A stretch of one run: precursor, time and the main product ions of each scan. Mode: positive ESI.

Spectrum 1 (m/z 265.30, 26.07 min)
strong (>30%): 55.0520 67.0523 69.0698 95.0836 105.0659 105.0688 109.1001 119.0817 119.0848 121.0986 133.0986 143.0846 145.1001 157.0965 157.1001 159.1142 185.1282 256.3000

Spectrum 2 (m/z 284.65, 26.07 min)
strong (>30%): 91.0519 91.0559 93.0697 105.0659 105.0688 107.0801 107.0844 119.0817 121.0986 133.0986 143.0829 145.1001 157.1001 159.0788 171.1158 175.1074 282.2180 282.2746

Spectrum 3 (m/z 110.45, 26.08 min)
strong (>30%): 55.9336 57.9345 58.0639 59.9294 62.9275 71.9282 72.9366
medium (5-30%): 56.9408 59.0717 64.9266 77.0368 79.0521 80.0476 80.0501 81.9351 89.9381 91.0533 98.9595

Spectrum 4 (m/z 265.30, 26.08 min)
strong (>30%): 67.0534 81.0707 95.0836 105.0674 107.0830 109.1001 119.0832 131.0866 133.0970 133.1003 143.0813 145.1001 147.1144 157.0983 159.1125 159.1160 171.1158 256.3022

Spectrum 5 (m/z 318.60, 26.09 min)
strong (>30%): 107.0830 107.0859 119.0832 119.0863 133.0986 135.0803 145.1001 147.1144 157.1001 159.0788 159.0841 161.0967 171.1177 173.1308 185.1282 187.1047 267.1444 312.3618

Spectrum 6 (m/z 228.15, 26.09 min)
strong (>30%): 55.0531 67.0523 77.0356 79.0534 81.0670 81.0695 91.0520 93.0671 95.0823 105.0674 119.0833 129.0676 131.0835 133.0987 133.1020 143.0813 145.0951 145.0985

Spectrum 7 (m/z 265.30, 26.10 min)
strong (>30%): 69.0687 81.0683 95.0837 95.0864 105.0674 109.0987 119.0818 131.0835 131.0867 133.0987 142.0772 143.0813 145.0968 145.1002 157.1001 159.1125 171.1141 256.2956

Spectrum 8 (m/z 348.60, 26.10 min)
strong (>30%): 81.0683 93.0671 105.0674 107.0830 109.0987 119.0818 119.0848 121.0987 123.0749 133.0987 145.0968 157.0984 157.1019 159.0807 211.1072 211.1460 214.1143 214.1205

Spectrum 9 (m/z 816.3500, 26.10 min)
strong (>30%): 355.0587 355.0640 355.0799 643.2344 643.2913 645.2227 655.2895 662.3124 673.3306 677.2962 684.3036 691.2032 691.2180 691.2290 697.2733 711.3267 713.3650 816.3475

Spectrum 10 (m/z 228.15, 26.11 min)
strong (>30%): 55.0531 55.0551 67.0535 77.0368 81.0695 91.0533 93.0684 95.0837 105.0674 107.0830 119.0848 129.0676 131.0819 133.0987 143.0830 145.0968 145.1002 157.1001

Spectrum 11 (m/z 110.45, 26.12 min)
strong (>30%): 55.9336 57.9345 58.0639 71.9282 72.9366
medium (5-30%): 59.0717 59.9293 62.9286 64.9266 67.9334 77.0355 77.0380 80.0476 81.9364 89.9381 91.0532 98.9595 98.9623

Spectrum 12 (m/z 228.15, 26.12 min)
strong (>30%): 55.0530 67.0534 77.0380 79.0521 81.0682 91.0519 93.0670 95.0836 105.0674 119.0817 129.0676 131.0818 131.0850 133.0970 133.1019 143.0813 145.0984 157.0983

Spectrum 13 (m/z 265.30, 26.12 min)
strong (>30%): 55.0520 57.0690 93.0670 95.0836 105.0659 107.0829 119.0802 119.0832 129.0659 131.0850 143.0846 145.0967 157.0983 159.1160 169.0999 171.1158 256.2932 256.2977

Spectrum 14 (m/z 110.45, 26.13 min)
strong (>30%): 55.9336 57.9345 58.0639 59.9293 71.9282 72.9366
medium (5-30%): 56.9408 59.0717 59.0749 62.9286 64.9254 77.0380 80.0476 81.9351 89.9381 91.0519 98.9581 98.9623

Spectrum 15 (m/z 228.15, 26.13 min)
strong (>30%): 55.0530 55.0551 69.0686 77.0368 81.0682 91.0532 93.0684 95.0822 105.0674 107.0844 119.0832 129.0691 131.0834 133.0986 143.0813 145.1001 157.0983 157.1018

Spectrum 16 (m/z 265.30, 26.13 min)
strong (>30%): 69.0675 69.0698 81.0695 95.0850 105.0674 105.0703 107.0829 107.0859 109.0971 119.0817 119.0863 145.0984 157.1000 159.1178 171.1158 173.1326 256.2977 256.3022

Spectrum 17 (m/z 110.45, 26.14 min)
strong (>30%): 55.9336 57.9335 58.0639 59.9293 62.9275 71.9282 72.9366
medium (5-30%): 59.0717 64.9254 65.0375 77.0380 79.0534 80.0488 81.9364 89.9381 91.0532 98.9581 98.9609

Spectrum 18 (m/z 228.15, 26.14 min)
strong (>30%): 55.0530 67.0534 69.0686 77.0368 91.0506 91.0532 93.0670 95.0850 105.0688 107.0829 119.0801 119.0832 129.0659 129.0691 133.1003 143.0829 147.1161 157.1000

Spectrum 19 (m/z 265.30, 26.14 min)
strong (>30%): 55.0530 55.0551 69.0675 81.0682 95.0836 105.0674 119.0832 119.0878 121.1001 129.0659 143.0846 145.0984 145.1018 157.0965 157.1035 159.1160 171.1158 256.2977

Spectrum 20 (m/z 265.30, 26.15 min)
strong (>30%): 67.0546 69.0686 81.0682 95.0836 105.0659 105.0688 109.0986 119.0817 119.0847 131.0818 133.0986 145.0950 145.0984 155.0847 157.1000 159.1160 169.0980 256.2932

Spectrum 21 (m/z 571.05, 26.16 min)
strong (>30%): 236.1496 498.3778 516.3832 541.2726 552.3456 552.3588 552.3720 553.3656 554.3535 554.3634 554.3701
medium (5-30%): 523.2681 525.2354 534.3542 552.3819 553.3557 554.3766 557.2794

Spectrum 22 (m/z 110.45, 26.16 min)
strong (>30%): 55.9336 57.9335 58.0639 59.9283 71.9282 72.9366
medium (5-30%): 59.0717 62.9286 64.9266 77.0368 77.0393 79.0534 80.0489 81.9364 89.9381 89.9408 91.0519 98.9609

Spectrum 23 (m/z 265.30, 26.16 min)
strong (>30%): 69.0687 81.0695 95.0836 105.0674 109.0987 119.0817 119.0863 131.0834 133.1019 142.0755 143.0830 145.1002 157.0948 157.1001 159.1160 171.1140 256.2956 256.3000

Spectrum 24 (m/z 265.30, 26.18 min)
strong (>30%): 69.0687 81.0682 95.0836 105.0689 107.0859 109.1016 119.0833 119.0863 121.1002 131.0834 133.1003 145.0951 145.1002 157.0966 157.1019 159.1143 171.1140 256.3023

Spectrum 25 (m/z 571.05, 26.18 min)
strong (>30%): 236.1475 552.3591 552.3690 553.3725 554.3538 554.3637
medium (5-30%): 236.1432 236.1518 498.3655 498.3749 516.3738 516.3898 534.3448 534.3545 553.3560 553.3824 554.3439 554.3802

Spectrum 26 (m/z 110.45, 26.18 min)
strong (>30%): 55.9336 57.9334 58.0639 59.9293 62.9275 71.9281 72.9353
medium (5-30%): 59.0706 59.0727 64.9265 65.0374 67.9345 77.0367 79.0533 81.9363 89.9380 91.0532 98.9594

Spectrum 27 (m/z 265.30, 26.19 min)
strong (>30%): 93.0683 95.0822 105.0687 119.0831 119.0862 131.0833 133.0953 133.0985 143.0811 145.1000 157.0964 157.1017 159.1123 159.1159 169.0961 171.1138 256.2975 256.3020

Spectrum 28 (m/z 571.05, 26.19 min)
strong (>30%): 236.1494 516.3860 552.3453 552.3552 552.3651 554.3564 554.3631
medium (5-30%): 236.1451 498.3649 498.3806 517.3946 534.3506 534.3571 552.3354 553.3553 553.3619 553.3719 553.3818

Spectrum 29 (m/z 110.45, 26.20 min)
strong (>30%): 55.9336 57.9334 58.0649 71.9281 72.9353
medium (5-30%): 53.0374 56.9397 59.0706 59.9293 62.9286 64.9265 67.9334 77.0367 79.0521 81.9363 89.9394 91.0518 98.9608

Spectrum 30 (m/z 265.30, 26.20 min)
strong (>30%): 55.0530 57.0690 69.0686 81.0681 95.0849 105.0673 109.0971 119.0801 119.0847 133.0969 133.1002 143.0862 145.1000 157.0982 157.1017 159.1141 159.1194 256.2998

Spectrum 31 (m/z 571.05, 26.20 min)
strong (>30%): 516.3860 552.3618 554.3664
medium (5-30%): 236.1516 498.3806 513.2548 515.2924 517.3818 525.2511 525.2929 529.2775 534.3571 536.3451 545.2742 553.3619 553.3752 555.2559 567.2959

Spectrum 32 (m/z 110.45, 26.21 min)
strong (>30%): 55.9336 57.9335 58.0639 59.9293 62.9275 71.9282 72.9366
medium (5-30%): 51.0224 59.0728 64.9243 65.0363 77.0368 79.0533 81.9351 89.9381 91.0532 91.0559 98.9609

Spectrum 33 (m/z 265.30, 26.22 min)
strong (>30%): 55.0520 81.0682 81.0707 95.0822 95.0850 105.0659 105.0688 119.0801 119.0847 133.1002 145.0984 155.0847 157.0983 157.1018 159.1159 171.1139 256.2976 259.1622

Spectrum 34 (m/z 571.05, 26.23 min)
strong (>30%): 516.3799 516.3862 552.3521 552.3587 554.3600
medium (5-30%): 236.1430 236.1495 498.3745 516.3703 523.2616 525.2706 531.2820 534.3541 552.3422 553.3688 554.3468 554.3732 557.2627

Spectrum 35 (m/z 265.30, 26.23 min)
strong (>30%): 55.0520 81.0695 95.0822 95.0863 105.0674 107.0829 109.0986 119.0832 131.0817 133.0970 133.1019 145.0984 157.0965 157.1000 159.1142 241.1528 256.2954 259.1668

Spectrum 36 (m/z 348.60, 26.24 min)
strong (>30%): 105.0702 107.0844 109.1001 119.0801 119.0832 121.0986 129.0675 133.0970 133.1002 135.0803 143.0812 157.1000 159.1142 171.1158 187.1431 327.0759 330.3364 330.3441

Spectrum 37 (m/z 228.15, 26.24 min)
strong (>30%): 55.0530 67.0523 67.0546 69.0686 79.0521 81.0682 91.0519 93.0697 95.0850 105.0702 107.0815 107.0844 119.0832 131.0834 133.0954 133.0986 145.0967 145.1001

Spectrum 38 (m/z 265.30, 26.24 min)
strong (>30%): 55.0530 57.0690 67.0534 81.0682 105.0688 119.0832 121.1001 131.0834 133.0986 145.1001 157.0983 159.1124 159.1160 169.0980 171.1139 241.1594 256.2977 259.1668

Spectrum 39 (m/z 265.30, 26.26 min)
strong (>30%): 105.0688 117.0680 119.0817 119.0863 131.0834 133.1002 143.0829 145.1001 147.1143 157.0965 157.1018 159.0788 159.1124 159.1159 169.1016 183.1146 241.1550 256.2999

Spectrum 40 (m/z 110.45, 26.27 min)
strong (>30%): 55.9336 57.9335 58.0639 59.9293 71.9282 72.9366
medium (5-30%): 56.9397 59.0717 62.9286 64.9254 67.9334 77.0368 79.0533 80.0475 81.9351 89.9394 91.0519 98.9609

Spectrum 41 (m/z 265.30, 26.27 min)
strong (>30%): 57.0690 67.0523 95.0850 105.0674 107.0829 119.0832 131.0834 133.0986 143.0829 145.0984 145.1018 157.1018 159.1159 241.1572 256.2954 256.2999 259.1622 259.1667

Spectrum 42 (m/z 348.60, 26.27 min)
strong (>30%): 95.0822 105.0688 107.0815 107.0844 119.0817 121.1001 131.0817 135.0770 145.0984 145.1018 159.1106 161.0913 171.0791 185.1281 185.1320 187.1085 197.1290 330.3313

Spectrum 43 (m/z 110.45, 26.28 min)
strong (>30%): 55.9336 57.9335 58.0639 59.9293 71.9282 72.9354
medium (5-30%): 55.0530 59.0728 62.9275 64.9266 77.0380 80.0488 81.9364 89.9381 91.0532 98.9595 98.9623 105.0674

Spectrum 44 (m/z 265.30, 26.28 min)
strong (>30%): 81.0682 105.0659 105.0702 119.0832 119.0863 129.0675 133.0986 143.0829 145.0967 145.1001 157.0983 157.1018 159.1177 169.0980 171.1121 171.1176 256.2932 259.1668

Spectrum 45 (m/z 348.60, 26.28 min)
strong (>30%): 69.0686 109.1001 119.0847 121.0986 133.0986 133.1019 143.0829 145.0984 157.1000 159.1160 171.1121 171.1176 173.0938 187.1105 282.2792 296.2946 330.3263 330.3365

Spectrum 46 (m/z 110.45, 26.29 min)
strong (>30%): 55.9336 57.9335 58.0650 59.9293 71.9282 72.9354
medium (5-30%): 56.9397 59.0717 62.9286 64.9254 67.9334 77.0368 79.0521 80.0488 81.9364 89.9381 91.0532 98.9595

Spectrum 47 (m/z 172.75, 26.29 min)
strong (>30%): 55.0530 55.0551 57.0680 62.9275 71.9282 72.9366 77.0380 79.0534 89.9394 91.0519 91.0546 105.0674 107.0510 119.0832 128.0583 129.0691 135.0395 135.0444

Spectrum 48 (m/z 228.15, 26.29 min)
strong (>30%): 55.0530 77.0380 79.0534 91.0532 93.0683 105.0659 105.0688 117.0680 119.0847 129.0675 131.0850 133.0986 133.1019 143.0829 145.0984 155.0795 157.0983 159.1124

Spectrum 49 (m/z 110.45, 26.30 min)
strong (>30%): 55.9325 57.9334 58.0639 59.9293 71.9281 72.9365
medium (5-30%): 59.0716 59.0749 62.9274 64.9265 65.0374 77.0355 77.0379 80.0475 81.9363 89.9380 91.0532 98.9608

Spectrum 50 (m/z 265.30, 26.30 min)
strong (>30%): 95.0835 105.0687 119.0831 131.0832 133.0985 143.0828 145.0966 157.0981 157.1016 159.1140 159.1176 171.1156 173.1306 183.1144 241.1548 241.1592 256.2975 259.1620

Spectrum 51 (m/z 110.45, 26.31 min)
strong (>30%): 55.9335 57.9334 58.0639 59.9293 62.9274 71.9293 72.9365
medium (5-30%): 51.0223 56.9418 59.0716 64.9254 77.0367 79.0520 80.0475 81.9363 89.9380 91.0518 98.9594

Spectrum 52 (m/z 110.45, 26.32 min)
strong (>30%): 55.9336 57.9335 58.0639 59.9293 71.9282 72.9366
medium (5-30%): 59.0717 62.9275 64.9254 65.0375 77.0380 80.0488 81.9351 89.9368 89.9394 91.0519 91.0546 98.9609

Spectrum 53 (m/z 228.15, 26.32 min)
strong (>30%): 55.0530 77.0380 79.0521 81.0682 91.0532 93.0684 95.0836 105.0688 117.0680 119.0832 128.0599 129.0676 131.0818 133.1003 143.0846 145.1001 157.0965 159.1142

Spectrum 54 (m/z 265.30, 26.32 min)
strong (>30%): 57.0690 105.0659 105.0688 119.0802 119.0832 119.0863 129.0676 131.0818 143.0863 145.0967 145.1001 157.1018 159.1107 159.1142 171.1121 171.1158 256.2955 259.1646

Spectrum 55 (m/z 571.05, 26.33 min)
strong (>30%): 552.3589 552.3721 552.3820 553.3591 553.3723 554.3569 554.3668
medium (5-30%): 236.1474 498.3684 516.3768 516.3896 529.2100 534.3478 534.3640 552.3391 553.3789 554.3469 554.3734

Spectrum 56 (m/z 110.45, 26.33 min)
strong (>30%): 55.9336 57.9335 58.0639 71.9282 72.9366
medium (5-30%): 59.0728 59.9293 62.9275 64.9254 67.9334 77.0368 80.0476 81.9364 89.9381 91.0532 91.0559 98.9595 98.9623

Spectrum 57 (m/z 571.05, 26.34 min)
strong (>30%): 236.1474 552.3688 553.3591 554.3701
medium (5-30%): 498.3778 513.2456 515.2640 516.3864 523.2810 524.2610 525.2869 527.2386 529.2488 534.3575 534.4290 535.3575 537.2725 555.3589

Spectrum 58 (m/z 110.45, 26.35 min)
strong (>30%): 55.9336 57.9335 58.0639 59.9283 71.9282 72.9354
medium (5-30%): 59.0706 62.9275 64.9254 67.9334 77.0355 77.0380 79.0509 80.0476 81.9364 89.9381 98.9595 98.9623

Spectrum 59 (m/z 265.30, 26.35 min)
strong (>30%): 105.0674 105.0703 107.0830 119.0817 131.0850 143.0813 145.0984 155.0847 157.0965 157.1018 159.1142 169.0999 171.1140 183.1127 185.1282 199.1091 256.3000 259.1691

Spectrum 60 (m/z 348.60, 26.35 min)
strong (>30%): 95.0836 107.0815 107.0859 119.0832 121.1002 133.0970 133.1003 145.1001 157.1036 159.1107 159.1160 159.1195 161.0913 171.1103 171.1158 296.2899 310.3405 310.3454

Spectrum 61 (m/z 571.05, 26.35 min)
strong (>30%): 552.3655 553.3723 554.3536
medium (5-30%): 236.1453 237.1582 498.3716 513.2743 516.3896 517.3887 527.2676 529.2068 529.2714 534.3511 541.2695 545.1993 555.2332 555.3721 559.3162

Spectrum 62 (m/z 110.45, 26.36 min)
strong (>30%): 55.9336 57.9335 58.0639 59.9283 71.9282 72.9354
medium (5-30%): 55.0541 56.9408 59.0728 62.9286 64.9254 67.9334 77.0380 80.0488 81.9364 89.9381 91.0519 98.9595

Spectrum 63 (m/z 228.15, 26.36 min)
strong (>30%): 55.0530 67.0523 77.0368 79.0521 81.0682 91.0533 93.0670 105.0688 107.0859 117.0665 119.0832 129.0676 131.0834 133.0970 143.0829 145.0967 157.0965 159.1160

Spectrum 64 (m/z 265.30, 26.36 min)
strong (>30%): 81.0669 95.0864 105.0688 109.0986 119.0832 121.1002 131.0834 133.0970 143.0813 145.0984 145.1018 157.0983 157.1018 159.1142 169.0980 171.1158 217.1570 229.1561

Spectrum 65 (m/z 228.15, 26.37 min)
strong (>30%): 55.0520 55.0541 77.0380 81.0695 91.0532 93.0670 95.0822 105.0674 107.0844 109.0986 119.0847 129.0644 129.0676 131.0850 133.0986 145.0984 145.1035 157.0965

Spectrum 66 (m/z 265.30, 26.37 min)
strong (>30%): 55.0551 81.0695 95.0836 105.0674 107.0830 119.0802 119.0832 131.0834 145.0984 157.0948 157.1001 159.1178 171.1121 171.1158 183.1146 217.1549 217.1591 256.2955

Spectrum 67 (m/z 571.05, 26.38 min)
strong (>30%): 236.1452 516.3896 552.3688 553.3723 554.3569
medium (5-30%): 381.1739 498.3747 513.2361 513.2647 515.2609 521.2822 525.2869 527.1902 529.2036 534.3510 535.2536 559.2464 567.2528

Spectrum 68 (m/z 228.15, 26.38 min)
strong (>30%): 55.0530 55.0551 77.0368 79.0534 91.0519 91.0546 93.0684 95.0822 105.0688 119.0832 129.0691 131.0834 133.1003 143.0829 145.0984 155.0812 157.0983 159.1124

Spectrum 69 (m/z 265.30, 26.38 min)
strong (>30%): 81.0669 105.0674 107.0815 119.0832 121.1001 133.0986 142.0771 143.0813 143.0846 145.0950 145.0984 157.0983 159.1142 217.1508 217.1549 229.1582 256.2955 257.1548

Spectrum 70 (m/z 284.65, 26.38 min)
strong (>30%): 81.0657 93.0697 105.0659 107.0844 109.1001 119.0817 119.0847 131.0802 131.0834 133.0970 143.0829 143.0863 145.0984 157.0965 173.1271 217.1529 217.1570 277.1771

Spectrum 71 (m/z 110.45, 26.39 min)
strong (>30%): 55.9336 57.9335 58.0639 59.9293 71.9282 72.9366
medium (5-30%): 51.0214 59.0728 62.9275 64.9266 65.0375 77.0368 79.0521 81.9364 89.9394 91.0519 98.9595
weak (<5%): 77.0405

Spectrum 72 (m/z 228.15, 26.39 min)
strong (>30%): 55.0530 67.0534 79.0521 91.0532 93.0684 95.0836 105.0674 117.0680 119.0817 128.0599 129.0691 131.0834 133.0986 143.0813 143.0846 145.0967 145.1018 159.1124

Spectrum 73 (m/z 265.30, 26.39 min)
strong (>30%): 67.0534 105.0674 107.0829 119.0817 119.0863 121.0986 143.0829 143.0863 145.1001 157.1001 171.1140 217.1549 217.1591 229.1561 229.1625 256.2955 257.1480 257.1525

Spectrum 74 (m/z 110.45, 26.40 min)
strong (>30%): 55.9336 57.9345 58.0639 59.9293 71.9282 72.9354
medium (5-30%): 55.0530 59.0717 62.9275 64.9254 65.0375 77.0368 79.0521 81.9364 89.9381 91.0506 91.0532 98.9595

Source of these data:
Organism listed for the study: Water
Preparation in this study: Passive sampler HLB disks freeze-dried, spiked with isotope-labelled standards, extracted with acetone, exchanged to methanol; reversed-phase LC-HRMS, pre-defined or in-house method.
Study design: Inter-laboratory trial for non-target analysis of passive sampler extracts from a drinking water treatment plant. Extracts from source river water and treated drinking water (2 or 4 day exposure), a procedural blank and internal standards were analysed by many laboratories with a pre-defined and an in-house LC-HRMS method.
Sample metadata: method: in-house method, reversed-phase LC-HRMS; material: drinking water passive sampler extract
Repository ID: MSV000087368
